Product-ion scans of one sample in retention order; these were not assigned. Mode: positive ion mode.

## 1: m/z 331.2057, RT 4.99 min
86.0084	9
93.0740	10
109.1000	11
129.0704	12
135.0896	10
149.0579	44
183.0291	12
207.0103	10
210.1833	31
221.0383	13
230.0146	12
234.9432	11
243.9879	10
257.0097	14
258.8130	12
268.1847	11
269.1767	9
296.0514	10
306.1058	10
314.1832	26
329.1868	11
331.2039	100

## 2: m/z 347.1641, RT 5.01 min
97.0131	13
118.0318	14
129.0693	12
130.0518	13
154.1218	11
169.0715	11
177.0311	21
197.1296	12
205.0755	13
212.1110	11
235.0895	11
238.9847	7
239.0436	8
244.1406	40
287.1428	9
290.9767	12
298.1158	9
304.0732	7
315.0343	10
345.1557	9
345.1943	10
347.1663	100

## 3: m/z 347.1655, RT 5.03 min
76.0206	36
123.0503	29
133.1013	49
149.1064	47
151.0889	32
186.1485	41
195.0779	39
198.1110	53
212.0308	34
212.0834	54
212.1112	100
212.1654	37
213.1119	27
244.0112	58
244.1402	85
259.0266	46
280.1468	41
320.9815	36
342.7770	32
345.1356	24

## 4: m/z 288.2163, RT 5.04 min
83.0484	17
85.0274	100
107.0674	13
118.9964	18
123.0732	21
172.1074	12
189.0089	14
191.0358	16
208.0468	31
211.1218	16
229.1506	65
230.0786	22
230.1467	16
231.0571	15
234.0593	19
237.0817	14
248.0456	13
251.0637	22
252.0787	13
261.0040	13
281.1194	20
284.0558	27

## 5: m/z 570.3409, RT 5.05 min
104.1131	8
125.0008	10
154.0911	6
164.0613	6
166.9667	5
170.0253	8
184.0746	47
207.0884	7
231.0427	5
245.0804	6
305.1054	6
385.1510	6
412.2105	8
452.2416	6
453.2310	6
526.4990	17
529.8076	7
534.3122	10
535.3167	6
552.3335	15
568.3370	11
570.3436	100

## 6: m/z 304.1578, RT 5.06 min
79.0516	9
97.0016	12
114.0625	13
122.0232	11
149.0145	14
151.0154	13
195.0925	13
212.1096	12
218.9761	14
220.0350	13
230.1184	14
246.0985	10
258.1192	12
258.1605	11
259.1588	9
260.9123	11
286.3522	12
286.9480	15
287.1183	20
293.1638	10
299.1303	9
304.1572	100

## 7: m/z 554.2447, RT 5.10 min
111.0834	3
143.1157	3
148.0062	3
169.1027	3
311.0957	3
318.0643	3
339.1579	3
341.2161	3
490.2376	3
499.2528	3
500.2179	6
518.2238	9
519.2239	4
520.2436	4
527.8641	3
536.2405	27
537.1837	4
537.2473	5
538.2359	8
545.2407	3
552.2888	3
554.2444	100

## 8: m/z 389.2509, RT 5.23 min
93.0732	6
105.1112	5
127.0371	7
148.0429	5
163.0726	6
179.1066	6
179.1331	7
183.1438	8
197.1271	5
200.1071	6
205.0382	5
211.1416	8
234.9647	7
270.0838	6
273.1768	6
276.9598	8
305.7069	8
325.1572	8
326.2104	6
368.7845	9
387.2334	23
389.2544	100

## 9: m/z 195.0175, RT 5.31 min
116.0722	44
116.9677	19
131.0041	44
135.0450	100
146.9965	29
147.0302	32
148.0097	53
150.0527	34
152.0193	44
152.0633	31
152.9752	32
166.0108	61
167.0183	39

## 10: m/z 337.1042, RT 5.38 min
107.0860	7
112.0333	10
155.0003	7
175.0605	8
186.9191	7
187.0395	9
193.1218	7
203.0445	9
206.0875	8
207.0995	10
208.9987	5
241.1057	6
247.0567	9
263.0161	9
268.1361	9
285.0099	7
291.1357	8
298.1577	7
319.2504	6
326.0738	6
335.2487	6
337.1057	100

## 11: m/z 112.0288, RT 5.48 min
93.0211	35
99.0200	11
110.0277	13
112.0290	100

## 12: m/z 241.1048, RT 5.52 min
134.0887	7
136.0834	7
149.0142	5
154.0514	11
158.0203	8
185.0205	9
186.9899	6
198.1071	5
205.0960	7
211.9298	4
218.0125	10
221.0554	7
228.0780	6
241.1080	100

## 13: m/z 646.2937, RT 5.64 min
241.0062	3
463.1473	3
470.6689	3
483.2501	3
497.8634	3
500.2185	8
518.2247	7
527.1732	3
536.2344	15
537.2394	4
538.2331	3
554.2468	100
554.3438	3
555.2515	25
555.8303	3
556.2531	9
557.2519	4
558.2595	3
572.1800	3
572.2508	11
642.8397	3
646.2892	5

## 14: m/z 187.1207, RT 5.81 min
128.9464	7
138.0715	7
139.0273	12
145.0213	11
155.1109	16
163.1177	5
165.0795	12
170.0181	6
176.0209	7
181.0141	3
183.0206	5
187.1203	100

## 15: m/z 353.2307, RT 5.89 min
99.0424	8
131.0845	6
189.1303	7
202.9622	6
203.1290	6
210.1485	6
211.0401	11
238.1890	7
248.9126	9
259.1303	6
273.9773	7
279.0613	6
292.8974	7
296.9589	8
309.0842	10
315.2026	8
324.1729	7
325.0762	8
338.1689	6
342.2206	6
351.2163	14
353.2317	100

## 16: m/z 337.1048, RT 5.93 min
113.0013	4
143.0874	7
167.0239	5
181.0101	4
184.0706	6
187.1183	6
189.1655	5
192.9747	6
205.1298	9
213.0210	8
227.0043	7
246.9357	9
248.9676	10
263.0006	6
294.8900	5
299.2372	7
308.9069	8
317.2187	6
328.0233	4
335.0760	5
335.2025	7
337.1048	100

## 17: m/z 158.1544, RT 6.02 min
76.9225	10
78.9974	10
79.0209	4
97.9686	8
112.0289	9
113.0233	9
115.0403	11
117.0363	8
119.0230	14
120.9600	5
128.0215	10
158.1556	100

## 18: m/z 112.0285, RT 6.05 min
88.0248	27
93.0210	38
96.9953	13
97.0097	10
98.0070	6
99.0237	33
100.0181	16
100.0307	12
103.0223	5
106.0039	5
112.0290	100

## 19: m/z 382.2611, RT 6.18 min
81.0683	12
111.0414	7
130.9978	14
144.1021	15
157.1030	9
167.1568	10
173.0450	14
202.9758	7
232.1232	33
234.1949	8
253.0798	9
268.8163	6
288.9723	7
294.9049	7
302.0025	10
314.1818	8
326.0301	6
335.3096	10
343.0297	6
358.0800	11
371.7192	7
382.2591	100

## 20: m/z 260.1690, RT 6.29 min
95.0879	8
97.0989	9
123.0328	8
132.0063	6
149.0138	28
156.1716	27
166.9795	14
168.9809	7
173.1039	8
184.9944	19
190.9549	10
203.0019	28
206.0558	9
219.0187	5
222.9243	8
223.0073	7
223.0493	100
229.0577	7
243.0861	9
243.1320	9
244.0056	14
260.1669	67

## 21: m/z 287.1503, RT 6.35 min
99.0830	10
113.0610	100
114.0638	19
135.0368	4
172.9498	8
194.0071	12
202.9966	11
219.1163	8
229.0897	8
251.0356	15
263.0087	11
269.0608	7

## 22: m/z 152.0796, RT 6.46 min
109.0458	42
118.0531	37
119.0249	48
120.0550	67
123.0486	37
128.0236	79
129.0626	100
130.9985	34
131.0642	48
133.9243	37
138.0231	40
138.0679	36
150.0738	53
152.0785	81

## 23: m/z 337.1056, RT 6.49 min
119.0842	11
135.1197	10
159.0807	8
167.0297	10
172.9683	7
207.0011	8
213.8605	9
222.1275	9
235.1646	12
238.8692	9
239.0465	7
245.9352	12
247.0625	8
254.9916	12
262.9837	12
271.0012	8
274.9988	9
306.1595	10
311.1279	8
328.1098	11
335.2225	8
337.1039	100

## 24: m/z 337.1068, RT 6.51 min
177.1277	8
182.9470	6
190.0146	8
204.9959	6
213.0095	6
213.0689	7
215.1237	6
231.0287	6
243.0228	6
278.1753	7
291.1947	6
291.8831	6
292.1347	6
297.2495	9
304.0817	7
311.0310	6
314.0297	5
316.2573	5
318.2007	8
326.7449	5
335.1840	10
337.1073	100

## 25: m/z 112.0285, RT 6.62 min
91.0268	12
93.0201	30
97.0067	9
98.0063	21
99.0218	25
102.0229	7
103.1217	7
112.0274	100

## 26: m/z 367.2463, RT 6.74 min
88.0221	4
99.1182	7
117.9971	6
120.0790	4
125.0204	6
151.0095	6
170.0944	7
185.9887	7
229.0485	5
254.1289	4
265.1157	4
273.0117	4
278.9952	6
301.2209	5
319.0877	7
329.1784	5
330.1592	4
347.1516	4
350.2225	8
365.1329	15
365.2342	7
367.2475	100

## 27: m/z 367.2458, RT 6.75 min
131.0040	9
133.0998	9
150.1176	9
151.8783	9
170.9974	11
176.1353	10
184.9487	9
185.1291	13
204.9696	10
221.0218	12
226.0113	13
237.9971	10
270.9338	9
271.1312	13
276.2392	10
306.9569	9
310.9755	9
317.1119	12
332.1224	19
365.1409	11
365.2438	14
367.2467	100

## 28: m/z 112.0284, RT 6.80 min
88.0069	7
93.0191	14
99.0240	11
106.0190	11
112.0284	100

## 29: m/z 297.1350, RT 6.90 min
111.0501	11
127.1175	9
133.0648	100
147.0536	11
149.0159	20
155.1983	7
163.1064	9
164.9872	7
184.0750	7
194.9296	9
214.0176	11
229.9774	7
232.1568	8
235.0563	8
240.0012	10
240.1859	9
249.0106	8
254.1238	8
257.2462	9
277.0031	9
280.7391	8
295.1261	10

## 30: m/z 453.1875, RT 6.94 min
114.1432	6
136.0046	5
142.9489	4
208.9602	4
253.1088	6
259.1728	4
267.2168	4
269.0133	5
294.0489	5
359.1975	4
360.1120	5
363.0859	5
388.9632	5
400.1484	5
411.2978	5
420.7422	7
442.7189	5
445.2470	5
450.2601	6
451.2657	11
451.3028	4
453.1892	100

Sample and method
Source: Mus musculus
Mass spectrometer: Bruker impact HD (Q-TOF)
Material: fetal liver
Time: embryonic day 17.5
Project: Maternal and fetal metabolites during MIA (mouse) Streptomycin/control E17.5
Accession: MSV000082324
